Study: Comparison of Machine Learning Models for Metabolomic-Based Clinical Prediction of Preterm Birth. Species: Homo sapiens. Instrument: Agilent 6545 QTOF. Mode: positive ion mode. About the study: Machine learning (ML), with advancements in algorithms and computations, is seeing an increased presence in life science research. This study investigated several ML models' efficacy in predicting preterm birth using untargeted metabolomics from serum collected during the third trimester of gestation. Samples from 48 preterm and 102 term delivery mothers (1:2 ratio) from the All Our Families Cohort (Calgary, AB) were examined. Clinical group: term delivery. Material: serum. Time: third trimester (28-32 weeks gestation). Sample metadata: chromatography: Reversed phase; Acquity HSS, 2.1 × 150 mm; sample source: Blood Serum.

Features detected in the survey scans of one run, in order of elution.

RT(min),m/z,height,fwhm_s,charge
8.40,161.096,8.2e2,4,-
8.40,494.284,7.6e2,4,-
8.40,488.268,5.6e2,4,-
8.40,317.172,5.1e2,6,-
8.40,57.069,5.1e2,3,-
8.40,233.590,5.1e2,3,-
8.40,414.299,3.4e3,3,1
8.40,208.099,1.0e3,4,-
8.40,187.586,8.1e2,4,-
8.40,269.147,8.0e2,2,-
8.40,463.231,7.0e2,4,-
8.41,367.172,2.1e3,4,1
8.41,315.135,1.1e3,2,-
8.41,121.028,6.9e2,4,-
8.41,467.166,3.5e3,3,1
8.41,531.219,1.9e3,3,1
8.41,172.052,1.7e3,4,-
8.41,233.153,1.0e3,4,-
8.41,347.182,1.0e3,5,-
8.41,278.117,7.1e2,3,-
8.41,181.039,6.2e2,4,-
8.41,269.112,5.3e2,3,-
8.41,159.526,5.0e2,3,-
8.41,555.225,5.0e2,2,-
8.42,307.048,1.9e3,4,-
8.42,242.070,1.2e3,3,-
8.42,340.023,7.4e2,4,-
8.42,269.172,2.2e3,4,-
8.42,593.385,1.8e3,11,-
8.43,114.502,5.4e2,3,-
8.44,379.208,9.9e2,4,-
8.44,269.140,9.0e2,3,-
8.44,251.127,3.1e3,3,1
8.44,209.117,1.8e3,4,-
8.44,313.102,7.2e2,4,-
8.44,195.073,7.0e2,4,-
8.44,179.107,5.3e2,4,-
8.44,291.120,5.3e2,4,-
8.45,549.359,2.2e3,10,1
8.45,174.559,1.1e3,4,-
8.45,454.282,8.3e2,11,-
8.45,255.099,7.1e2,3,-
8.46,445.198,8.3e2,11,-
8.46,437.192,1.0e3,4,-
8.46,432.268,7.1e2,11,-
8.48,505.334,3.3e3,10,1
8.48,439.229,7.1e2,6,-
8.48,500.378,6.0e2,12,-
8.49,333.203,3.0e3,3,1
8.49,219.175,7.0e2,5,-
8.49,337.162,8.9e2,4,-
8.50,489.302,1.6e3,6,1
8.51,462.311,8.1e2,10,-
8.52,561.359,1.8e3,7,1
8.52,363.177,1.6e3,4,1
8.52,339.177,1.5e3,8,-
8.54,335.218,1.0e3,4,-
8.54,456.352,5.8e2,10,-
8.54,231.136,2.8e3,4,-
8.54,121.088,1.4e3,3,-
8.55,122.096,1.3e3,4,-
8.56,269.208,1.8e3,4,1
8.56,297.177,7.4e2,4,-
8.56,90.008,5.1e2,24,-
8.56,305.208,3.2e3,8,1
8.57,107.951,9.0e2,86,-
8.57,415.151,7.3e2,11,-
8.58,615.381,7.2e2,9,2
8.59,321.166,1.8e3,4,1
8.59,335.182,9.7e2,7,-
8.59,186.185,8.4e2,7,-
8.60,417.281,3.5e3,9,1
8.60,410.256,4.9e2,12,-
8.60,158.962,3.5e3,130,-
8.60,315.156,7.9e2,4,-
8.60,305.172,5.1e2,29,-
8.61,323.146,9.1e2,4,-
8.61,249.146,8.0e2,5,-
8.62,347.182,5.4e2,5,-
8.62,195.583,6.8e2,4,-
8.63,308.126,4.8e2,3,-
8.63,237.146,5.3e2,8,-
8.66,348.989,2.1e3,5,-
8.66,350.986,1.9e3,5,-
8.66,289.177,1.1e3,4,-
8.66,98.984,7.0e2,6,-
8.66,327.007,6.2e2,6,-
8.66,352.984,5.4e2,5,-
8.66,239.125,1.2e3,3,-
8.66,447.273,6.6e2,14,2
8.66,329.005,6.2e2,6,-
8.66,469.287,4.8e2,16,-
8.67,235.166,1.6e3,4,-
8.67,571.354,6.7e2,12,-
8.67,373.255,1.2e3,6,-
8.67,223.130,5.1e2,13,-
8.67,405.260,5.0e2,4,-
8.68,269.172,1.3e3,4,-
8.68,237.184,5.3e2,5,-
8.70,345.203,9.5e2,5,-
8.70,549.344,7.7e2,10,2
8.70,184.591,7.5e2,3,-
8.70,255.194,6.3e2,8,-
8.70,435.234,6.1e2,4,-
8.70,271.190,5.9e2,4,-
8.71,517.275,5.1e2,4,-
8.71,277.141,1.1e3,4,-
8.72,361.258,1.8e3,4,1
8.72,343.247,1.6e3,4,1
8.72,257.175,6.5e2,4,-
8.72,258.279,4.8e2,8,-
8.72,200.106,7.0e2,4,-
8.72,293.136,6.9e2,5,-
8.74,324.216,7.8e2,3,-
8.74,665.437,6.4e2,8,-
8.75,304.299,6.1e2,5,-
8.75,355.148,6.0e2,4,-
8.75,664.422,1.3e3,6,-
8.76,195.583,2.0e3,4,2
8.76,179.106,6.6e2,4,-
8.76,188.070,5.1e2,3,-
8.76,425.260,7.9e2,13,-
8.77,403.247,8.6e2,13,-
8.77,527.830,5.2e2,9,-
8.77,616.461,5.5e2,8,-
8.78,739.479,5.3e2,12,-
8.79,237.146,1.6e3,4,-
8.79,527.329,7.7e2,13,-
8.79,505.317,5.9e2,11,2
8.80,407.182,8.7e2,4,-
8.80,313.164,6.2e2,4,-
8.80,167.078,4.8e2,4,-
8.81,329.229,2.7e3,5,-
8.81,622.420,1.7e3,7,-
8.81,130.966,1.6e3,88,-
8.81,386.253,8.5e2,4,-
8.81,351.215,7.8e2,4,-
8.81,393.285,5.1e2,4,-
8.82,468.308,7.2e2,4,-
8.82,351.177,5.4e2,8,-
8.82,426.300,5.0e2,3,-
8.82,490.289,4.7e2,2,-
8.83,357.203,1.3e3,4,-
8.83,381.234,9.4e2,12,-
8.83,453.245,6.8e2,3,-
8.83,431.261,5.7e2,7,-
8.83,347.218,5.6e2,6,-
8.84,695.453,1.3e3,11,-
8.84,163.586,1.1e3,4,-
8.84,279.156,1.0e3,8,-
8.84,777.393,6.5e2,2,-
8.85,172.169,2.5e3,4,-
8.85,404.219,5.9e2,4,-
8.85,254.100,5.3e2,5,-
8.85,234.149,5.1e2,5,-
8.86,339.213,1.9e3,3,1
8.86,160.562,1.1e3,4,-
8.86,233.587,1.0e3,4,-
8.86,181.076,1.2e3,4,-
8.86,425.148,5.4e2,3,-
8.88,483.302,5.7e2,13,2
8.88,125.986,1.3e3,133,-
8.89,651.428,1.9e3,11,1
8.91,363.177,1.3e3,4,-
8.91,267.192,9.4e2,5,-
8.92,317.172,9.1e2,6,-
8.92,274.180,7.5e2,4,-
8.92,449.213,5.6e2,5,-
8.92,251.198,2.1e3,5,1
8.92,319.187,2.0e3,11,1
8.92,296.161,1.5e3,4,1
8.92,267.156,4.9e2,8,-
8.93,247.167,2.5e3,6,-
8.93,325.162,2.1e3,4,1
8.93,409.216,5.9e2,4,-
8.93,285.107,2.8e3,2,-
8.93,276.195,7.4e2,3,-
8.93,291.193,5.9e2,17,-
8.93,323.182,5.4e2,7,-
8.93,283.154,5.0e2,5,-
8.94,84.959,2.3e3,134,-
8.94,226.951,1.8e3,2,-
8.94,90.976,1.3e3,3,-
8.94,285.146,1.2e3,3,-
8.94,297.110,1.0e3,3,-
8.94,289.138,9.5e2,3,-
8.94,405.224,7.4e2,4,-
8.94,569.327,6.5e2,3,-
8.94,197.084,6.4e2,3,-
8.94,351.177,6.0e2,7,-
8.94,306.206,5.1e2,4,-
8.94,271.087,3.0e3,4,1
8.94,411.204,2.1e3,3,1
8.94,102.970,1.4e3,62,-
8.94,215.096,1.3e3,4,-
8.94,238.111,8.4e2,3,-
8.94,203.102,8.1e2,3,-
8.94,243.090,7.9e2,3,-
8.94,353.193,7.1e2,6,-
8.94,355.213,6.7e2,3,-
8.94,313.234,6.2e2,4,-
8.94,380.255,5.7e2,7,-
8.94,259.128,4.9e2,2,-
8.95,607.402,2.7e3,10,1
8.95,323.146,2.1e3,8,-
8.95,281.209,1.7e3,4,-
8.95,341.156,1.2e3,6,-
8.95,333.166,7.7e2,3,-
8.95,107.966,7.3e2,5,-
8.95,254.083,6.0e2,3,-
8.95,265.072,4.8e2,1,-
8.95,447.195,7.3e2,2,-
8.95,602.446,6.5e2,11,-
8.95,331.150,5.7e2,3,-
8.96,497.271,1.7e3,5,1
8.96,357.203,1.2e3,3,-
8.96,249.182,5.4e2,7,-
8.97,241.178,1.7e3,5,-
8.97,278.209,1.5e3,6,-
8.97,191.179,7.9e2,4,-
8.97,319.150,5.8e2,3,-
8.97,303.192,5.3e2,7,-
8.97,263.161,5.3e2,14,-
8.97,420.259,5.1e2,2,-
8.98,209.190,1.7e3,4,-
8.98,395.230,2.0e3,4,1
8.98,354.202,6.7e2,4,-
8.99,261.145,7.4e2,4,-
9.00,460.268,3.6e3,3,1
9.00,851.396,2.5e3,2,1
9.00,494.253,1.3e3,3,1
9.00,119.086,1.0e3,4,-
9.00,514.315,8.0e2,4,-
9.00,227.083,5.9e2,5,-
9.00,520.321,5.8e2,12,-
9.00,281.138,5.0e2,4,-
9.01,234.149,5.3e2,4,-
9.02,295.189,3.0e3,4,1
9.02,490.289,2.1e3,5,1
9.02,187.586,1.5e3,3,-
9.02,564.378,9.2e2,10,-
9.02,321.202,6.6e2,11,-
9.03,339.153,8.0e2,3,-
9.03,498.308,6.7e2,12,-
9.03,255.193,8.3e2,4,-
9.04,253.631,1.5e3,4,2
9.04,297.240,8.5e2,3,-
9.04,569.328,6.8e2,3,-
9.04,186.185,7.1e2,4,-
9.04,298.177,5.3e2,4,-
9.05,176.143,3.6e3,5,1
9.05,239.162,7.9e2,5,-
9.05,248.169,4.8e2,14,-
9.07,476.295,1.1e3,12,-
9.07,558.420,6.0e2,10,-
9.07,224.143,1.1e3,4,-
9.08,121.088,9.4e2,6,-
9.08,473.145,5.2e2,10,-
9.08,122.096,1.4e3,6,-
9.08,454.784,7.3e2,13,-
9.09,619.401,1.1e3,8,1
9.10,578.362,4.7e2,14,-
9.10,547.344,1.3e3,6,1
9.10,405.224,1.1e3,3,-
9.11,251.163,1.3e3,3,-
9.12,514.393,7.9e2,10,-
9.13,292.191,6.3e2,7,-
9.13,307.224,1.2e3,9,-
9.13,198.601,5.1e2,4,-
9.14,323.146,2.3e3,5,1
9.14,279.193,1.0e3,8,-
9.14,476.796,5.0e2,15,-
9.14,276.195,2.2e3,4,1
9.14,454.282,1.3e3,13,-
9.15,451.804,5.6e2,15,-
9.15,497.271,5.3e2,4,-
9.15,494.322,7.0e2,5,-
9.15,329.208,6.4e2,7,-
9.16,411.198,5.1e2,10,-
9.16,518.323,1.9e3,5,-
9.16,445.198,6.5e2,15,-
9.18,335.161,3.4e3,4,1
9.18,278.639,6.9e2,5,-
9.18,429.791,6.5e2,13,-
9.18,540.304,6.2e2,4,-
9.18,432.268,1.7e3,12,2
9.18,425.214,1.2e3,4,-
9.19,69.994,4.9e2,47,-
9.20,290.639,8.7e2,4,-
9.20,512.216,8.0e2,3,-
9.21,542.323,2.3e3,4,1
9.21,495.190,1.5e3,4,1
9.21,564.304,8.5e2,4,-
9.21,407.778,6.2e2,12,-
9.21,470.367,6.0e2,9,-
9.21,410.256,1.8e3,13,2
9.21,337.234,1.0e3,9,-
9.21,324.141,7.7e2,4,-
9.21,797.521,5.7e2,11,-
9.22,365.171,1.3e3,4,-
9.22,242.117,9.0e2,4,-
9.22,722.464,8.0e2,6,-
9.22,235.167,7.6e2,12,-
9.23,445.279,8.8e2,4,-
9.23,293.208,5.9e2,8,-
9.24,356.279,3.3e3,3,1
9.24,319.187,1.6e3,5,1
9.24,278.175,6.6e2,4,-
9.25,511.286,5.4e2,4,-
9.25,311.218,4.9e2,5,-
9.25,397.255,7.9e2,4,-
9.27,439.229,2.3e3,4,1
9.27,593.367,5.0e2,12,-
9.27,191.179,4.9e2,4,-
9.28,265.156,5.3e2,4,-
9.29,244.227,7.8e2,3,-
9.29,388.744,6.5e2,11,-
9.29,153.591,4.8e2,4,-
9.30,305.208,1.9e3,4,1
9.30,388.243,1.7e3,10,-
9.30,279.099,1.6e3,3,-
9.30,295.189,9.0e2,5,-
9.30,571.355,5.0e2,16,-
9.31,351.156,5.9e2,4,-
9.31,199.169,5.5e2,3,-
9.31,169.094,4.8e2,4,-
9.31,325.198,1.2e3,4,-
9.32,680.462,1.1e3,8,-
9.33,753.495,1.2e3,11,-
9.34,279.156,8.1e2,7,-
9.34,89.008,8.0e2,81,-
9.34,431.297,2.4e3,6,1
9.35,266.639,2.1e3,5,2
9.35,516.305,2.5e3,4,1
9.35,267.193,9.8e2,4,-
9.35,549.341,9.8e2,12,-
9.36,261.182,5.5e2,8,-
9.36,365.171,1.1e3,5,-
9.37,709.469,2.3e3,10,-
9.37,269.136,1.1e3,4,-
9.37,383.166,6.9e2,7,-
9.37,366.229,5.8e2,8,-
9.38,335.162,3.5e3,3,1
9.39,527.830,6.1e2,11,-
9.40,524.851,5.3e2,13,-
9.40,710.472,7.7e2,12,-
9.40,231.159,5.8e2,3,-
9.41,170.097,5.5e2,4,-
9.41,704.513,4.8e2,12,-
9.42,527.329,1.0e3,12,-
9.42,353.229,6.6e2,5,-
9.42,265.214,5.9e2,4,-
9.42,197.594,5.0e2,3,-
9.42,439.264,7.8e2,3,-
9.42,511.286,5.8e2,6,-
9.43,393.123,1.0e3,4,-
9.43,227.101,6.8e2,5,-
9.43,237.146,6.1e2,5,-
9.44,439.229,3.5e3,3,1
9.44,291.156,1.8e3,4,-
9.44,360.148,1.7e3,5,1
9.44,378.158,1.3e3,5,-
9.44,573.365,1.7e3,3,1
9.44,315.682,1.3e3,3,2
9.44,329.208,9.4e2,5,-
9.44,401.173,6.9e2,5,-
9.44,434.149,6.6e2,3,-
9.44,660.487,5.9e2,12,-
9.44,635.336,5.3e2,3,-
9.44,175.111,5.1e2,4,-
9.44,419.147,4.8e2,4,-
9.45,336.195,3.4e3,3,2
9.45,298.177,3.3e3,4,1
9.45,259.168,3.1e3,5,1
9.45,551.383,2.7e3,3,1
9.45,220.133,2.3e3,4,1
9.45,217.159,1.8e3,4,-
9.45,178.088,1.6e3,4,2
9.45,234.185,1.2e3,4,-
9.45,228.101,9.6e2,5,2
9.45,453.276,9.1e2,3,2
9.45,231.174,9.0e2,4,-
9.45,248.200,5.7e2,4,-
9.45,203.107,5.2e2,3,-
9.45,665.443,3.1e3,11,1
9.45,367.208,1.5e3,3,-
9.45,485.145,1.4e3,3,-
9.45,325.175,5.3e2,5,-
9.45,337.198,5.2e2,3,-
9.46,502.838,6.0e2,13,-
9.46,478.291,5.0e2,4,-
9.47,305.208,1.7e3,17,1
9.47,505.315,1.4e3,14,-
9.47,295.187,1.0e3,6,-
9.47,332.331,5.5e2,6,-
9.49,505.817,6.8e2,13,-
9.50,337.104,1.8e3,4,1
9.50,387.271,6.4e2,6,-
9.50,483.804,8.9e2,11,2
9.50,227.201,5.1e2,5,-
